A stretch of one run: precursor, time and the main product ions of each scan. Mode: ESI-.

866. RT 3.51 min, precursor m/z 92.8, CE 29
# mz;Relative intensity
91.9;12
92.8;100

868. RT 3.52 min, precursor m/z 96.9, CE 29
# mz;Relative intensity
52.0;1
52.7;3
96.7;100

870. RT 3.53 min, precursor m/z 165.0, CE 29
# mz;Relative intensity
73.7;24
74.8;25
75.8;14
86.9;10
92.7;21
99.8;12
100.9;21
101.9;16
103.0;13
114.9;9
120.1;13
120.9;31
131.7;17
132.8;47
133.9;13
135.8;35
136.9;100
146.9;97
148.0;19
148.9;84
149.8;15
165.0;43

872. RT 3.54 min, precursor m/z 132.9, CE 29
# mz;Relative intensity
114.8;4
133.0;100

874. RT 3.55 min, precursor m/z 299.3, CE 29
# mz;Relative intensity
96.8;9
138.9;9
143.0;30
149.0;22
155.1;14
157.0;4
165.0;20
180.9;28
183.0;79
183.9;7
193.0;14
199.1;6
200.9;100
202.1;10
211.1;16
219.1;35
220.1;5
245.1;5
263.1;62
264.3;10
281.1;43
282.2;8

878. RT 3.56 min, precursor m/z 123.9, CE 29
# mz;Relative intensity
59.8;6
61.7;100
79.2;17
79.8;56
92.9;3
104.8;7
123.8;48

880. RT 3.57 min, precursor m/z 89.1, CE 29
# mz;Relative intensity
87.9;24
88.9;100

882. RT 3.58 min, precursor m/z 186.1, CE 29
# mz;Relative intensity
88.8;9
89.9;12
90.8;23
91.9;23
93.0;22
115.9;22
116.9;11
121.8;24
122.7;16
123.9;45
124.8;24
135.0;8
140.9;22
145.8;12
146.8;44
147.9;55
148.9;11
153.8;9
154.9;17
165.9;38
166.9;100
167.9;58

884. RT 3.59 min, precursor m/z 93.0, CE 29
# mz;Relative intensity
62.0;1
91.1;1
92.7;100

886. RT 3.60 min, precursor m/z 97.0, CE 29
# mz;Relative intensity
52.6;4
96.7;100

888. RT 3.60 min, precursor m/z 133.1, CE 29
# mz;Relative intensity
88.9;1
114.9;3
132.9;100

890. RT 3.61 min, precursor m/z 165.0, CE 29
# mz;Relative intensity
60.8;8
73.8;23
74.8;15
83.8;7
86.8;13
93.0;18
100.9;25
101.9;20
102.8;9
114.9;7
117.9;9
120.9;33
132.0;9
132.9;33
133.9;10
135.9;33
136.8;59
147.0;100
148.1;14
149.0;55
150.1;11
165.0;34

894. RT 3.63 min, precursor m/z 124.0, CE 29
# mz;Relative intensity
59.8;6
61.7;100
79.0;26
79.8;77
90.8;5
103.9;6
104.9;19
123.9;50

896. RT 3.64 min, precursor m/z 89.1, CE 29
# mz;Relative intensity
73.9;1
88.7;100

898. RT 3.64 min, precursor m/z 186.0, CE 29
# mz;Relative intensity
90.0;10
90.8;13
92.0;13
92.9;17
115.7;18
116.9;11
121.9;12
123.0;20
124.0;44
125.0;39
135.7;9
139.9;8
140.8;15
142.0;8
146.0;11
146.8;40
148.0;42
149.0;10
155.0;11
165.9;41
167.0;100
167.9;44

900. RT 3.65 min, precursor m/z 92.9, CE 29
# mz;Relative intensity
91.9;14
92.8;100

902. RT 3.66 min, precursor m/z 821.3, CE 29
# mz;Relative intensity
666.4;4
698.2;100
789.3;9
803.5;6

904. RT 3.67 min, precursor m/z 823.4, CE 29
# mz;Relative intensity
698.3;100
699.4;47
700.3;5
789.4;5
803.4;5
804.4;4

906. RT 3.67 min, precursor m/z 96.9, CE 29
# mz;Relative intensity
52.7;3
96.8;100

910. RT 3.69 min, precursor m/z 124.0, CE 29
# mz;Relative intensity
59.8;9
61.7;100
79.5;75
90.9;6
91.8;4
103.7;10
104.9;17
123.8;72

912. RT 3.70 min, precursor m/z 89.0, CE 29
# mz;Relative intensity
77.0;1
88.7;100

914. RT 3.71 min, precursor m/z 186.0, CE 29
# mz;Relative intensity
90.2;11
91.0;15
91.9;17
92.9;20
111.8;7
116.0;15
116.7;14
121.9;13
122.8;12
123.9;36
124.8;23
135.0;8
141.0;22
141.9;7
145.8;11
146.9;49
147.8;41
149.0;12
155.0;10
165.9;45
166.9;100
167.9;49

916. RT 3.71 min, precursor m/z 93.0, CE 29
# mz;Relative intensity
91.8;11
92.8;100

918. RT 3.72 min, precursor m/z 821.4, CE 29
# mz;Relative intensity
666.3;4
698.4;100
699.4;17
771.4;4
789.4;4
803.4;31
804.5;7

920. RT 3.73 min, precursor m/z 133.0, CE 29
# mz;Relative intensity
88.8;1
114.2;1
114.8;4
133.0;100

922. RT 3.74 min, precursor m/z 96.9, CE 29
# mz;Relative intensity
52.7;3
96.8;100

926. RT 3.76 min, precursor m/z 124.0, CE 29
# mz;Relative intensity
59.8;6
60.9;4
61.7;100
78.8;9
79.6;67
90.7;7
105.0;9
123.8;59

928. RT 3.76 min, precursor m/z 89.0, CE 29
# mz;Relative intensity
87.7;17
88.7;100

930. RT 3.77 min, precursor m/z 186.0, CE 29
# mz;Relative intensity
90.7;20
91.9;30
93.0;27
110.4;7
116.0;14
116.9;19
121.8;11
122.9;11
123.8;37
124.9;28
135.0;8
140.9;21
141.8;7
145.9;17
146.9;54
148.0;48
149.0;16
154.1;9
155.0;16
165.8;40
166.8;100
168.0;49

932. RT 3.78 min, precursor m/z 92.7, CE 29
# mz;Relative intensity
72.9;1
76.9;1
92.7;100

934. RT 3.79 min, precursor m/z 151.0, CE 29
# mz;Relative intensity
50.3;2
62.7;1
70.9;2
73.9;1
88.8;5
98.8;5
99.7;16
100.9;6
106.9;2
107.8;3
112.9;3
118.8;13
121.0;3
121.8;8
124.0;2
130.3;2
130.9;11
132.0;7
133.0;31
133.8;1
135.8;4
150.9;100

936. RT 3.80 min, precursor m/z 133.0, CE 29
# mz;Relative intensity
114.9;3
133.0;100

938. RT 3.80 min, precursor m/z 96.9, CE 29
# mz;Relative intensity
52.8;3
96.7;100

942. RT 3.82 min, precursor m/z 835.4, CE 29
# mz;Relative intensity
771.4;20
772.5;5
803.4;100
804.4;22

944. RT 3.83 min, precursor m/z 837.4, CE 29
# mz;Relative intensity
771.5;14
772.5;8
803.5;100
804.4;40
805.4;10

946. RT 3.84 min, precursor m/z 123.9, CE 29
# mz;Relative intensity
59.8;8
61.2;6
61.8;100
79.7;88
90.7;5
91.8;5
92.6;3
104.9;6
108.8;3
123.9;91

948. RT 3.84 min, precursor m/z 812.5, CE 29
# mz;Relative intensity
486.1;48
611.9;60
631.1;31
650.4;79
661.5;45
693.7;100
716.2;36
718.6;26
726.1;97
745.4;90
764.8;40
767.3;29
773.8;69
779.1;74
780.1;24
781.6;44
786.1;80
788.5;40
791.4;75
794.6;41
795.7;100
796.6;49

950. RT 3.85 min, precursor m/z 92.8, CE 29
# mz;Relative intensity
60.0;1
60.9;1
73.9;1
91.0;1
92.8;100

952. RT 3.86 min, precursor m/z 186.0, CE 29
# mz;Relative intensity
89.8;10
90.8;18
91.8;26
92.9;19
114.9;10
115.9;20
117.0;9
121.7;20
122.9;20
123.8;39
124.9;23
135.9;13
141.0;18
146.0;13
146.9;37
147.8;43
148.9;16
154.1;11
155.0;10
166.0;40
166.9;100
167.9;49

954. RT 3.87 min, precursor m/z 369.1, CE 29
# mz;Relative intensity
112.7;6
118.8;8
130.8;5
142.9;11
160.8;11
178.9;100
350.2;3

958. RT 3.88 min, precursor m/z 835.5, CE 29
# mz;Relative intensity
712.3;5
727.4;5
771.5;32
772.4;13
803.4;100
804.4;37

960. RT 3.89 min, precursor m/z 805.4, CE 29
# mz;Relative intensity
650.4;5
682.3;6
729.4;15
730.5;5
773.4;100
774.4;43

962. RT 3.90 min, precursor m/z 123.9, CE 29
# mz;Relative intensity
59.7;7
61.8;100
79.6;81
90.8;4
91.8;3
103.9;6
104.9;17
123.8;55

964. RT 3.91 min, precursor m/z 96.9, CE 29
# mz;Relative intensity
52.7;3
96.8;100

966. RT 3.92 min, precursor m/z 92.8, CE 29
# mz;Relative intensity
73.9;1
92.8;100

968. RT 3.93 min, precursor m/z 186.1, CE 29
# mz;Relative intensity
89.9;11
90.7;13
91.8;22
92.8;21
115.7;19
116.8;11
121.8;17
122.9;13
123.9;47
125.0;39
134.9;7
140.0;8
140.9;22
146.0;15
147.0;45
147.9;41
149.1;11
154.9;9
166.0;47
166.9;100
168.0;55
186.1;7

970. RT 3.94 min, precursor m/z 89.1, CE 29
# mz;Relative intensity
59.0;100

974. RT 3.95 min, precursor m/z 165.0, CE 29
# mz;Relative intensity
73.8;6
74.8;5
87.0;5
92.9;10
99.7;3
100.9;7
101.8;5
102.9;4
118.8;4
120.8;8
131.9;4
132.8;15
135.2;3
135.9;8
136.8;26
146.9;29
148.3;16
148.9;100
150.0;20
164.8;36

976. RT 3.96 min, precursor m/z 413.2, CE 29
# mz;Relative intensity
241.0;100
242.0;7

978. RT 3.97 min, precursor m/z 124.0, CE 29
# mz;Relative intensity
59.7;8
61.7;100
79.6;73
80.7;4
90.8;10
91.9;3
104.9;14
123.8;73

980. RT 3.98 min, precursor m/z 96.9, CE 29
# mz;Relative intensity
52.7;4
96.7;100

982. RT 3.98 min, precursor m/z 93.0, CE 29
# mz;Relative intensity
72.9;1
73.9;1
92.8;100

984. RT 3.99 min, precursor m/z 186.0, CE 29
# mz;Relative intensity
89.8;7
90.8;16
91.8;18
92.8;22
115.9;14
117.0;12
121.3;9
122.0;14
123.0;17
123.9;31
125.0;25
135.9;8
141.0;14
145.9;14
146.8;40
148.0;36
148.9;15
154.2;7
155.0;9
165.8;35
166.9;100
168.0;47

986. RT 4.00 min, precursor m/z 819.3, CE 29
# mz;Relative intensity
257.1;4
301.0;11
337.2;5
517.2;100
518.3;16
696.2;5
697.3;6
743.4;3
775.4;14
776.5;4
787.4;26
788.3;7

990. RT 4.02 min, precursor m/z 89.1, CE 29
# mz;Relative intensity
87.9;18
88.8;100

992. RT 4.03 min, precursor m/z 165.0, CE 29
# mz;Relative intensity
59.8;10
73.8;20
74.8;20
86.8;14
92.9;18
99.8;15
100.9;31
101.9;27
102.9;19
117.8;11
118.8;13
119.9;11
120.9;44
131.7;8
132.9;53
133.8;11
135.9;23
136.8;95
147.0;100
148.2;20
148.9;81
164.9;41

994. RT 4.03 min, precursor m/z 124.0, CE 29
# mz;Relative intensity
59.8;5
61.7;100
79.0;12
79.7;73
90.8;6
91.7;3
93.0;4
104.9;15
123.8;77

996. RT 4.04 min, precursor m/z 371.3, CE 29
# mz;Relative intensity
112.9;10
142.7;3
158.9;8
160.8;100
209.0;24

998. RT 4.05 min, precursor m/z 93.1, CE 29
# mz;Relative intensity
62.0;100

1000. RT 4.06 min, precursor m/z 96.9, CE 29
# mz;Relative intensity
52.6;3
96.7;100

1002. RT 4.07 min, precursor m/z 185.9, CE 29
# mz;Relative intensity
88.9;8
89.8;9
90.8;25
91.9;32
92.9;27
116.1;16
116.9;9
121.8;16
122.9;14
123.9;34
124.8;28
134.9;9
141.1;30
146.1;14
147.0;59
147.9;38
148.9;12
155.0;15
165.1;9
165.9;43
167.0;100
167.9;53

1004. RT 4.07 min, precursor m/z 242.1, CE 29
# mz;Relative intensity
181.1;64
182.2;7
224.9;100
226.0;14

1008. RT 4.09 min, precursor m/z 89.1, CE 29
# mz;Relative intensity
87.8;15
88.8;100

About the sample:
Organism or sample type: Nicotiana tabacum
Method: LC-MS negative ion mode, Thermo LTQ
Strain: White Burley
Material: leaf
Project: M-CMV infected Nicotiana tabacum
